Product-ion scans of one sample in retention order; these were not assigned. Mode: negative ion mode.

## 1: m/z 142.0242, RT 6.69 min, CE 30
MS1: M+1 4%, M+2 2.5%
116.4840 (100), 68.1601 (89)

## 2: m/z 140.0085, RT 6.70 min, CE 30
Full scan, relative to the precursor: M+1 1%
97.0027 (100), 73.5659 (17), 63.7146 (17), 100.9417 (17), 98.3958 (14), 124.9123 (14), 50.6217 (14)

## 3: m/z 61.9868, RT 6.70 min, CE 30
61.9868 (100)

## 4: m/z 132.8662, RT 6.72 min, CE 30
132.8661 (100), 72.9913 (1), 102.8839 (1), 51.9445 (1)

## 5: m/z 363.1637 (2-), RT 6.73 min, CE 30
275.1479 (100), 551.3007 (49), 113.0229 (30), 85.0279 (15), 363.1624 (8), 275.6503 (7), 175.0232 (6), 99.0068 (5), 552.3077 (5), 59.0126 (4), 71.0123 (4), 60.2610 (4), 130.1269 (4), 66.8486 (3), 50.8405 (3), 202.9284 (3)

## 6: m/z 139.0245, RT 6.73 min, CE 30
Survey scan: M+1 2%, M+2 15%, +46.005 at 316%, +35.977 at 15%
51.1569 (100), 81.6860 (97), 66.7633 (96), 122.5052 (91), 72.9187 (89), 93.2410 (89)

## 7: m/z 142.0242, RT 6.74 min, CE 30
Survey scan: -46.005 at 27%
69.0340 (100), 67.3577 (80), 79.3140 (79)

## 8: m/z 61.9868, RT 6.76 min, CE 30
61.9868 (100)

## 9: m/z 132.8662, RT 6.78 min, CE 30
132.8662 (100), 72.9917 (1), 98.8733 (1), 104.9592 (1), 97.9474 (1)

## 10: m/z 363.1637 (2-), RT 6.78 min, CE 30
275.1481 (100), 551.3036 (69), 113.0228 (46), 85.0277 (15), 275.6500 (13), 59.0123 (11), 71.0121 (9), 533.1783 (8), 119.4256 (8), 73.4957 (8), 565.0585 (8), 100.4770 (7), 60.1024 (7), 63.9255 (7)

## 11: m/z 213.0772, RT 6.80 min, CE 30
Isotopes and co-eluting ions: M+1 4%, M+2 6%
213.0771 (100), 64.9687 (13), 149.1154 (9), 63.9609 (2), 147.1001 (2), 177.9016 (2), 197.9906 (2), 140.9998 (1), 142.0030 (1)

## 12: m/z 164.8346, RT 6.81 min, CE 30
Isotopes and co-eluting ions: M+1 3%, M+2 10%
164.8347 (100), 121.0278 (4), 121.9975 (1), 80.9452 (1)

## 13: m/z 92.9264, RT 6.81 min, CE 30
92.9263 (100), 63.8624 (4), 51.1766 (4), 52.4908 (4), 50.1949 (4)

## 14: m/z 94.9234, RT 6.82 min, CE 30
94.9234 (100), 76.9686 (9), 88.9946 (4), 62.0492 (4), 57.9024 (4)

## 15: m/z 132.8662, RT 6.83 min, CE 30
132.8662 (100), 114.1373 (1)

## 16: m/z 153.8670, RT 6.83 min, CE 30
153.8670 (100), 98.0051 (1), 65.0103 (1)

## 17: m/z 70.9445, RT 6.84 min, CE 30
51.6599 (100), 62.3380 (97), 65.0901 (94), 70.9447 (86)

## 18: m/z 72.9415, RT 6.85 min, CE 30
70.4205 (100), 53.7317 (75)

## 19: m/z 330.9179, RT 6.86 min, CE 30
276.9302 (100), 258.9197 (33), 98.5722 (6), 112.9020 (5), 85.6548 (5), 87.3627 (5)

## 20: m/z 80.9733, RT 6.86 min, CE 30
65.6886 (100), 62.2700 (99), 54.0131 (98), 58.9885 (95), 53.4854 (87)

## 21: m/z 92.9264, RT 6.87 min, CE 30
92.9265 (100), 66.6916 (7), 61.1249 (6)

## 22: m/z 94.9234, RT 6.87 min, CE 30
94.9233 (100), 76.9683 (35), 91.7601 (9), 62.4671 (8), 56.5178 (8), 63.5365 (8), 51.8433 (7)

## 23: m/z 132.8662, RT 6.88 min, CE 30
132.8661 (100), 115.9189 (16), 50.0372 (2), 51.0791 (2)

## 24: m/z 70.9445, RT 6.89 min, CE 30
52.8086 (100), 65.4592 (99), 65.5496 (97), 54.2620 (94), 57.0335 (90), 68.0246 (88), 57.1218 (85), 50.0384 (85), 60.7223 (85), 65.5641 (84), 68.2969 (80), 50.0412 (79), 50.6991 (75), 54.7101 (75), 55.8474 (75), 68.7608 (72), 66.4853 (69), 66.6293 (66)

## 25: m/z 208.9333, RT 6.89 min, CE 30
94.0284 (100), 109.7008 (28), 185.5827 (28), 64.4621 (27), 204.8596 (25), 132.3354 (24), 50.4096 (23)

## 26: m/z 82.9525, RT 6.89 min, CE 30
82.9525 (100), 66.9577 (8), 69.9239 (1)

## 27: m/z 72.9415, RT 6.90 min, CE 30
53.9041 (100), 59.6182 (87)

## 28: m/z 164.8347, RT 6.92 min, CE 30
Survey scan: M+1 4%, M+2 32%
164.8355 (100), 121.0281 (1)

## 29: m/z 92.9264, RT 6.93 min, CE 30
92.9264 (100), 65.6556 (2), 72.5922 (2)

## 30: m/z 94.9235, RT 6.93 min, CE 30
94.9235 (100), 53.1080 (3)

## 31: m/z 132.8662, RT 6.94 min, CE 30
132.8662 (100), 114.7131 (1), 117.4179 (1), 51.1122 (1), 98.0958 (1)

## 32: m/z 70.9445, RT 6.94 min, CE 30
56.5894 (100), 54.5347 (98)

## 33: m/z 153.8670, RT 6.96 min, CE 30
153.8670 (100), 52.3321 (1), 51.6747 (1), 52.7093 (1), 74.1886 (1)

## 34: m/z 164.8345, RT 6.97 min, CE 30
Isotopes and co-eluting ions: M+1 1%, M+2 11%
164.8346 (100), 121.0280 (4), 148.0471 (1), 125.9654 (1)

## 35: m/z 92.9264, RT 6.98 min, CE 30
92.9264 (100), 83.5305 (6), 74.2390 (6), 56.5503 (6)

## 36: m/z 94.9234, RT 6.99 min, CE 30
94.9234 (100), 76.9685 (35), 68.8643 (8), 75.6147 (7), 53.7786 (7)

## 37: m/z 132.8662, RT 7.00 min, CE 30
132.8661 (100), 89.7007 (1), 121.0138 (1), 50.3917 (1), 61.5231 (1), 52.6938 (1), 57.5337 (1)

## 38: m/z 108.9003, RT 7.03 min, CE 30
58.0810 (100)

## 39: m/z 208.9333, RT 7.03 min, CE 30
199.9124 (100), 59.7265 (77), 58.1835 (67), 52.0266 (62)

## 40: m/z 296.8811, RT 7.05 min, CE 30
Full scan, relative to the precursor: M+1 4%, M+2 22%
128.9579 (100), 198.0639 (8)

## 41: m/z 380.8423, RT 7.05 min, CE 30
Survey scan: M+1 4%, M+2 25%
128.9579 (100)

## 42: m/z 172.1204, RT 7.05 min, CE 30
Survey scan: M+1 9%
154.0875 (100), 172.1206 (88), 73.0139 (17), 92.9159 (7)

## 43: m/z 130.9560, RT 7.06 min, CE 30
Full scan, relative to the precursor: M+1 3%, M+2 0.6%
96.8259 (100)

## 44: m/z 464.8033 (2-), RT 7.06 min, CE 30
128.9579 (100), 196.8157 (13)

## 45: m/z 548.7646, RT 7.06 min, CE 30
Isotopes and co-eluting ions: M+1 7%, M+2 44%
128.9579 (100), 91.2007 (4)

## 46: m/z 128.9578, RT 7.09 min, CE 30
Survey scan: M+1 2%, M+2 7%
74.6491 (100), 82.9708 (90)

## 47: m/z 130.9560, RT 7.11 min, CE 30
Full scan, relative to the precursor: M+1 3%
105.4039 (100), 95.7686 (93), 109.8892 (88)

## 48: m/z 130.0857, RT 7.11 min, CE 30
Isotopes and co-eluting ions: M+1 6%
130.0856 (100), 107.5467 (4), 81.6876 (4)

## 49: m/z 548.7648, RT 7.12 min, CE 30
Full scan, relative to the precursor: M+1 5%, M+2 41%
128.9578 (100), 200.7521 (5), 213.6473 (5), 131.7506 (5), 59.9789 (5), 139.1910 (4)

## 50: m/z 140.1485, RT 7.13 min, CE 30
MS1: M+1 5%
140.1486 (100), 52.7090 (7), 127.1436 (7), 138.1393 (7), 74.6844 (6), 107.7248 (6), 66.1063 (6)

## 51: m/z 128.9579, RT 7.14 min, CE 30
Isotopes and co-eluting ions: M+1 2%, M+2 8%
126.2612 (100), 70.2266 (92), 113.4124 (76), 57.1812 (69)

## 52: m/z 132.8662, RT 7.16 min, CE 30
132.8662 (100), 87.4109 (2), 130.7183 (2), 57.0144 (2)

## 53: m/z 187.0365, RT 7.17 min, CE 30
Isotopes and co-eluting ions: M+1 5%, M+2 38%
88.9866 (100), 61.5396 (92)

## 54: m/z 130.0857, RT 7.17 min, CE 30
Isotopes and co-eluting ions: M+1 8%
130.0858 (100), 85.3467 (7), 76.9394 (6)

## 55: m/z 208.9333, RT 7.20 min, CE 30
198.2076 (100), 203.5235 (19), 56.6691 (17), 69.7124 (17)

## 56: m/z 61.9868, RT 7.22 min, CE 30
61.9868 (100)

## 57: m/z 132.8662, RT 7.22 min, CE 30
132.8662 (100), 60.5518 (1), 127.1306 (1), 50.2359 (1)

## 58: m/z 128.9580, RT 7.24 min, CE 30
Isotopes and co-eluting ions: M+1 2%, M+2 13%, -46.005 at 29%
88.6157 (100), 99.8365 (88), 63.1956 (83), 110.4603 (82), 127.4178 (80), 57.1602 (78)

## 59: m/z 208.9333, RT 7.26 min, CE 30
172.9561 (100), 60.1820 (48), 91.4377 (46), 73.8332 (45), 168.2505 (44)

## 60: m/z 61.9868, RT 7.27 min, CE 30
61.9867 (100)

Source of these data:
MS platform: Thermo Q Exactive Plus Orbitrap
Run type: pooled QC
Method: HILIC, negative mode
This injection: material: Jejunum
Title: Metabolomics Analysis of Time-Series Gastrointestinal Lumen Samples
